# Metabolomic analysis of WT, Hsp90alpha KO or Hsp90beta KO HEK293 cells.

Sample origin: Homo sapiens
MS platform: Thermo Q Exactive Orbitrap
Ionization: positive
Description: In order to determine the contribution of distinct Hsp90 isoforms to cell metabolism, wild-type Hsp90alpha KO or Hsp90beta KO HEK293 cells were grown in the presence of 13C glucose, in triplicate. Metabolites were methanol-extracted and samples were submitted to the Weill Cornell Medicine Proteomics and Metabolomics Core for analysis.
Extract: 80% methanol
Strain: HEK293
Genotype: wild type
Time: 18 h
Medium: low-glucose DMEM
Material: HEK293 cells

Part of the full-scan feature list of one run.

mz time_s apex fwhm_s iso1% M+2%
165.051 1049 2.0e5 214 - -
109.076 1049 3.6e4 270 - -
263.941 1049 3.4e4 21 - -
186.995 1049 2.8e4 21 - -
247.004 1049 2.8e4 21 - -
107.967 1049 2.8e4 21 - -
146.019 1049 2.6e4 27 - -
196.119 1051 7.4e4 5 - -
197.102 1051 3.0e4 8 - -
123.079 1174 4.2e4 17 4 -
81.045 1174 2.6e4 8 - -
184.073 1175 3.5e5 22 6 -
181.028 1175 2.1e5 18 7 -
165.051 1175 1.1e5 12 4 16
136.062 1175 8.6e4 4 10 -
175.119 1175 6.8e4 15 - -
104.992 1175 6.4e4 6 - -
118.086 1175 5.1e4 6 - -
222.055 1175 4.2e4 27 8 -
158.012 1175 4.2e4 7 - -
200.023 1175 3.5e4 21 - -
241.049 1175 3.4e4 23 - -
102.055 1175 3.1e4 7 - -
206.055 1175 2.8e4 6 - -
132.077 1175 2.6e4 7 - -
218.984 1176 4.5e4 7 - -
176.961 1176 4.0e4 6 - -
140.002 1182 1.6e5 14 5 -
83.060 1182 8.3e4 10 - -
85.076 1182 5.8e4 7 - -
145.097 1182 4.9e4 10 - -
137.082 1182 2.6e4 11 - -
98.071 1185 2.2e5 11 - -
81.045 1185 6.7e4 8 7 -
102.128 1186 1.3e5 6 5 -
147.076 1186 7.2e4 15 - -
114.091 1186 6.0e4 8 7 -
120.065 1186 2.7e4 8 - -
74.096 1188 4.4e4 11 - -
186.034 1192 8.4e4 12 4 -
212.095 1192 6.4e4 27 - -
175.119 1192 6.0e4 8 7 -
142.948 1192 4.0e4 14 - -
308.091 1192 4.0e4 15 10 -
322.077 1192 3.0e4 21 18 -
227.060 1192 2.8e4 12 - -
388.341 1198 3.3e5 13 29 -
391.283 1198 2.6e5 12 - -
403.232 1198 2.3e5 12 18 -
149.023 1198 1.3e5 12 - -
141.066 1198 1.0e5 6 - -
329.004 1198 8.6e4 12 - -
259.190 1198 8.2e4 12 - -
148.087 1198 8.2e4 11 - -
175.097 1198 7.4e4 12 - -
127.050 1198 5.5e4 5 - -
179.106 1198 4.3e4 12 - -
248.701 1198 4.0e4 9 - -
243.135 1198 3.9e4 13 - -
179.142 1198 3.8e4 12 - -
176.093 1198 3.5e4 15 - -
186.185 1198 3.0e4 15 - -
138.090 1198 3.0e4 15 - -
164.082 1198 2.6e4 13 - -
228.232 1198 2.5e4 15 - -
194.129 1198 2.5e4 11 - -
110.071 1200 3.5e5 11 8 -
88.076 1200 3.1e5 7 - -
117.066 1200 2.8e5 7 - -
84.081 1200 2.7e5 5 - -
97.076 1200 2.2e5 7 - -
87.055 1200 2.1e5 4 - -
75.055 1200 1.9e5 7 - -
164.118 1200 1.8e5 12 - -
102.091 1200 1.7e5 4 - -
104.070 1200 1.6e5 8 - -
74.096 1200 1.6e5 7 - -
122.071 1200 1.5e5 4 - -
142.097 1200 1.4e5 5 - -
137.094 1200 1.3e5 13 - -
76.039 1200 1.2e5 7 - -
112.050 1200 1.2e5 12 - -
113.107 1200 1.1e5 8 - -
96.068 1200 1.0e5 8 - -
127.111 1200 9.8e4 11 - -
327.007 1200 8.5e4 12 - -
165.077 1200 6.9e4 11 - -
219.135 1200 6.5e4 12 - -
203.111 1200 6.5e4 11 - -
113.059 1200 6.4e4 13 - -
129.054 1200 5.9e4 13 - -
146.081 1200 5.1e4 11 - -
162.090 1200 4.8e4 11 - -
114.073 1200 4.7e4 12 - -
127.074 1200 4.7e4 8 - -
142.050 1200 4.5e4 13 - -
125.107 1200 4.4e4 13 - -
172.060 1200 3.2e4 13 - -
109.063 1200 3.2e4 12 - -
211.132 1200 3.0e4 11 - -
143.070 1200 2.8e4 13 - -
151.061 1200 2.7e4 16 - -
84.056 1201 3.6e5 5 - -
107.060 1201 2.5e5 5 - -
143.106 1201 1.1e5 11 - -
150.079 1201 8.9e4 9 - -
136.050 1201 5.9e4 12 - -
169.085 1201 5.0e4 9 - -
113.034 1201 4.6e4 9 - -
171.138 1201 4.1e4 13 - -
144.040 1201 3.9e4 9 - -
262.129 1201 3.8e4 13 - -
115.094 1201 3.8e4 9 - -
185.153 1201 3.3e4 11 - -
74.145 1201 3.3e4 11 - -
169.072 1201 3.0e4 13 - -
236.112 1201 3.0e4 12 - -
147.079 1201 2.9e4 7 - -
174.112 1201 2.8e4 13 - -
143.045 1201 2.8e4 9 - -
392.287 1202 5.7e4 12 - -
304.247 1202 5.0e4 11 - -
199.001 1202 4.4e4 13 - -
127.039 1202 3.4e4 11 - -
235.169 1202 3.3e4 13 - -
170.128 1202 2.8e4 8 - -
137.060 1202 2.8e4 13 - -
177.103 1202 2.6e4 13 - -
158.154 1204 3.7e5 11 12 -
195.135 1204 2.3e5 11 - -
170.096 1204 1.9e5 12 - -
195.087 1204 1.9e5 13 10 -
199.169 1204 1.7e5 11 - -
171.149 1204 1.5e5 11 - -
239.113 1204 1.1e5 11 - -
238.129 1204 1.1e5 11 - -
140.058 1204 1.0e5 9 - -
166.097 1204 7.7e4 11 - -
220.082 1204 7.7e4 11 - -
214.089 1204 6.0e4 11 - -
221.103 1204 6.0e4 11 - -
220.119 1204 5.5e4 11 - -
185.092 1204 5.3e4 13 - -
170.092 1204 5.2e4 11 - -
155.106 1204 4.6e4 9 - -
136.021 1204 4.5e4 11 - -
159.113 1204 4.3e4 11 - -
153.066 1204 3.9e4 11 - -
155.070 1204 3.8e4 11 - -
279.159 1204 3.3e4 13 - -
183.076 1204 3.3e4 11 - -
154.977 1204 3.2e4 8 - -
182.092 1204 3.1e4 9 - -
194.116 1204 3.1e4 13 - -
174.160 1204 3.0e4 13 - -
197.165 1204 2.6e4 13 - -
180.089 1204 2.6e4 13 - -
177.077 1204 2.5e4 13 - -
124.083 1205 3.7e5 11 - -
130.159 1205 3.5e5 11 8 -
136.082 1205 3.3e5 11 - -
155.974 1205 3.2e5 7 - -
153.077 1205 3.0e5 11 - -
132.102 1205 2.7e5 11 8 -
127.086 1205 2.4e5 9 - -
151.098 1205 2.4e5 12 - -
140.002 1205 2.3e5 7 - -
136.087 1205 2.2e5 11 6 31
138.066 1205 1.9e5 11 - -
129.102 1205 1.9e5 9 - -
177.109 1205 1.8e5 12 - -
136.062 1205 1.7e5 12 9 -
141.066 1205 1.6e5 8 - -
129.066 1205 1.5e5 11 - -
128.070 1205 1.5e5 11 - -
126.093 1205 1.4e5 11 11 -
139.098 1205 1.3e5 12 - -
154.097 1205 1.3e5 11 - -
141.091 1205 1.3e5 11 - -
156.113 1205 1.3e5 11 - -
130.086 1205 1.2e5 11 - -
128.045 1205 1.2e5 11 - -
157.060 1205 1.1e5 11 - -
149.094 1205 1.1e5 11 - -
197.103 1205 1.1e5 11 - -
136.076 1205 1.0e5 11 - -
126.055 1205 1.0e5 11 - -
152.082 1205 1.0e5 11 - -
164.136 1205 9.4e4 12 - -
129.091 1205 8.8e4 11 - -
127.050 1205 8.5e4 8 - -
133.061 1205 8.5e4 13 - -
131.118 1205 8.4e4 11 - -
142.061 1205 8.2e4 13 - -
155.092 1205 8.2e4 11 - -
159.076 1205 7.9e4 13 - -
139.050 1205 7.3e4 11 - -
161.092 1205 6.7e4 8 - -
155.081 1205 6.0e4 11 - -
190.108 1205 5.7e4 11 - -
158.081 1205 5.7e4 9 - -
138.055 1205 5.5e4 13 - -
137.071 1205 5.4e4 12 - -
142.086 1205 5.3e4 11 - -
161.117 1205 5.3e4 13 - -
158.092 1205 5.2e4 12 - -
160.097 1205 5.2e4 9 - -
127.075 1205 5.0e4 7 - -
140.070 1205 5.0e4 11 - -
125.095 1205 5.0e4 9 - -
165.051 1205 4.8e4 8 - -
142.122 1205 4.7e4 11 - -
171.076 1205 4.5e4 11 - -
157.086 1205 4.5e4 9 - -
141.102 1205 4.4e4 7 - -
170.081 1205 4.2e4 12 - -
201.065 1205 4.2e4 11 - -
139.111 1205 4.1e4 9 - -
142.133 1205 4.0e4 7 - -
154.061 1205 3.8e4 11 - -
172.097 1205 3.7e4 9 - -
168.076 1205 3.7e4 13 - -
160.060 1205 3.7e4 9 - -
135.066 1205 3.6e4 11 - -
139.086 1205 3.5e4 13 - -
172.108 1205 3.4e4 9 - -
140.077 1205 3.2e4 13 - -
177.113 1205 3.2e4 13 - -
164.093 1205 3.1e4 13 - -
167.081 1205 3.0e4 13 - -
174.076 1205 3.0e4 13 - -
172.071 1205 3.0e4 17 - -
131.045 1205 3.0e4 8 - -
152.070 1205 2.9e4 12 - -
139.061 1205 2.9e4 13 - -
162.076 1205 2.9e4 9 - -
141.054 1205 2.8e4 11 - -
155.045 1205 2.6e4 13 - -
156.077 1206 3.5e5 12 - -
72.068 1206 3.4e5 9 - -
114.066 1206 3.3e5 5 - -
125.071 1206 3.0e5 11 - -
145.097 1206 3.0e5 9 - -
116.070 1206 2.8e5 4 - -
102.091 1206 2.8e5 4 - -
128.081 1206 2.4e5 9 - -
95.060 1206 2.4e5 4 - -
80.049 1206 2.3e5 4 - -
142.097 1206 2.3e5 7 - -
180.159 1206 2.2e5 12 - -
115.086 1206 2.0e5 4 - -
181.028 1206 2.0e5 5 - -
118.050 1206 2.0e5 4 - -
118.086 1206 2.0e5 4 - -
116.082 1206 1.9e5 4 - -
153.113 1206 1.9e5 11 - -
111.055 1206 1.7e5 5 - -
114.102 1206 1.7e5 4 - -
143.081 1206 1.7e5 9 - -
114.055 1206 1.7e5 9 - -
90.055 1206 1.6e5 4 - -
148.060 1206 1.6e5 5 - -
115.050 1206 1.6e5 5 - -
86.096 1206 1.6e5 4 - -
113.107 1206 1.5e5 4 - -
144.113 1206 1.5e5 7 - -
103.050 1206 1.4e5 7 - -
123.055 1206 1.4e5 9 15 24
131.081 1206 1.4e5 5 - -
138.102 1206 1.4e5 11 - -
72.081 1206 1.3e5 4 - -
132.065 1206 1.2e5 9 - -
116.107 1206 1.2e5 4 - -
97.040 1206 1.2e5 4 - -
120.065 1206 1.2e5 4 - -
90.091 1206 1.2e5 7 - -
98.060 1206 1.1e5 4 - -
165.113 1206 1.1e5 12 - -
124.040 1206 1.1e5 9 - -
120.056 1206 1.1e5 11 - -
144.065 1206 1.1e5 12 - -
167.129 1206 1.1e5 9 - -
186.034 1206 1.0e5 11 - -
109.076 1206 1.0e5 4 - -
147.076 1206 1.0e5 5 - -
119.081 1206 1.0e5 5 - -
140.118 1206 9.7e4 7 - -
101.034 1206 9.6e4 4 - -
111.066 1206 9.3e4 9 - -
108.081 1206 8.9e4 4 - -
150.102 1206 8.9e4 11 - -
88.112 1206 8.8e4 5 - -
115.075 1206 8.5e4 5 - -
169.144 1206 8.4e4 7 - -
71.060 1206 8.4e4 5 - -
130.134 1206 8.3e4 9 - -
96.068 1206 8.2e4 5 - -
144.076 1206 7.7e4 11 - -
147.113 1206 7.6e4 7 - -
155.129 1206 7.6e4 7 - -
152.118 1206 7.5e4 8 - -
108.055 1206 7.4e4 4 - -
132.077 1206 7.3e4 13 - -
169.108 1206 7.0e4 11 - -
107.070 1206 7.0e4 4 - -
144.102 1206 6.5e4 9 - -
200.023 1206 6.4e4 9 - -
145.060 1206 6.4e4 5 - -
110.060 1206 6.3e4 5 - -
162.034 1206 6.2e4 9 - -
84.064 1206 6.1e4 8 - -
157.097 1206 6.0e4 11 - -
146.092 1206 5.9e4 4 - -
157.122 1206 5.8e4 11 - -
154.134 1206 5.8e4 8 - -
214.987 1206 5.6e4 8 - -
181.108 1206 5.6e4 12 - -
171.124 1206 5.5e4 9 - -
183.124 1206 5.2e4 7 - -
108.068 1206 5.2e4 5 - -
132.113 1206 4.9e4 9 - -
173.092 1206 4.7e4 9 - -
196.004 1206 4.6e4 9 - -
173.139 1206 4.3e4 9 - -
134.045 1206 4.2e4 5 - -
160.108 1206 4.0e4 8 - -
171.112 1206 4.0e4 11 - -
141.077 1206 3.9e4 13 - -
168.113 1206 3.9e4 13 - -
123.074 1206 3.9e4 12 - -
150.066 1206 3.8e4 16 - -
173.984 1206 3.4e4 5 - -
158.129 1206 3.3e4 9 - -
179.129 1206 3.3e4 13 - -
141.113 1206 3.1e4 8 - -
154.086 1206 3.1e4 9 - -
146.129 1206 3.1e4 8 - -
216.195 1206 3.0e4 11 - -
171.087 1206 2.8e4 9 - -
133.097 1206 2.8e4 8 - -
93.045 1206 2.8e4 13 - -
159.065 1206 2.7e4 8 - -
192.124 1206 2.7e4 13 - -
157.108 1206 2.6e4 8 - -
159.101 1206 2.6e4 11 - -
181.144 1206 2.6e4 9 - -
212.043 1208 9.3e4 4 - -
124.087 1235 4.1e4 10 - -
